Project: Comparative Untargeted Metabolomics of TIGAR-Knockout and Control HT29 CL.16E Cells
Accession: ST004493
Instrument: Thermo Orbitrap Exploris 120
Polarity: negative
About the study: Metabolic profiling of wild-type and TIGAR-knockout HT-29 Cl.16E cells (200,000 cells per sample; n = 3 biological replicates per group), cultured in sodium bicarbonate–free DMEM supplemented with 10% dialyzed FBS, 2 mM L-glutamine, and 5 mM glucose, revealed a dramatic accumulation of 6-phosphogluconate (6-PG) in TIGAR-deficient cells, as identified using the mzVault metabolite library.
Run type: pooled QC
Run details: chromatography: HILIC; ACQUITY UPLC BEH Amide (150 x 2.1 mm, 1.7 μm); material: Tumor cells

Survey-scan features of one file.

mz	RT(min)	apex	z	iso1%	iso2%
949.1920	6.16	1.3e5	1	31	-
485.0846	6.16	1.2e5	-	-	-
972.3416	6.16	2.5e5	1	39	-
561.0787	6.16	2.1e5	-	-	-
724.1448	6.16	1.2e5	-	-	-
766.1255	6.17	1.3e5	-	-	-
727.0180	6.18	2.9e5	1	31	-
861.0781	6.18	2.7e5	1	38	26
705.0491	6.18	1.3e5	-	-	-
656.0429	6.19	5.0e5	1	18	-
775.9886	6.19	1.7e5	1	32	-
839.1083	6.19	1.7e5	-	-	-
414.9793	6.20	4.5e5	1	17	15
592.9228	6.20	2.6e5	1	29	25
1032.1583	6.20	1.4e5	-	-	-
849.0923	6.20	6.3e5	1	24	8
969.0388	6.20	4.6e5	1	34	18
505.4587	6.20	3.6e5	-	-	-
499.9381	6.20	3.3e5	2	38	-
488.9535	6.20	2.5e5	2	34	-
703.9763	6.20	1.5e5	-	-	-
412.9109	6.20	1.2e5	-	-	-
718.9493	6.20	1.2e5	1	34	-
410.9134	6.21	6.3e5	-	-	-
442.9745	6.21	5.5e5	1	24	16
516.4441	6.21	4.8e5	2	46	-
596.4638	6.21	4.3e5	2	53	-
709.9779	6.21	3.6e5	1	36	23
580.1496	6.21	2.6e5	-	-	-
807.9534	6.21	2.0e5	1	35	25
645.4517	6.21	1.6e5	2	69	-
893.0426	6.21	1.3e5	-	-	-
565.0476	6.21	1.2e5	-	-	-
991.0187	6.21	1.2e5	-	-	-
764.0034	6.21	1.2e5	-	-	-
550.9360	6.21	5.4e5	1	32	15
461.9242	6.21	5.4e5	1	23	16
424.9637	6.21	4.3e5	1	19	13
520.9076	6.21	4.1e5	1	10	-
465.9817	6.21	3.4e5	1	9	-
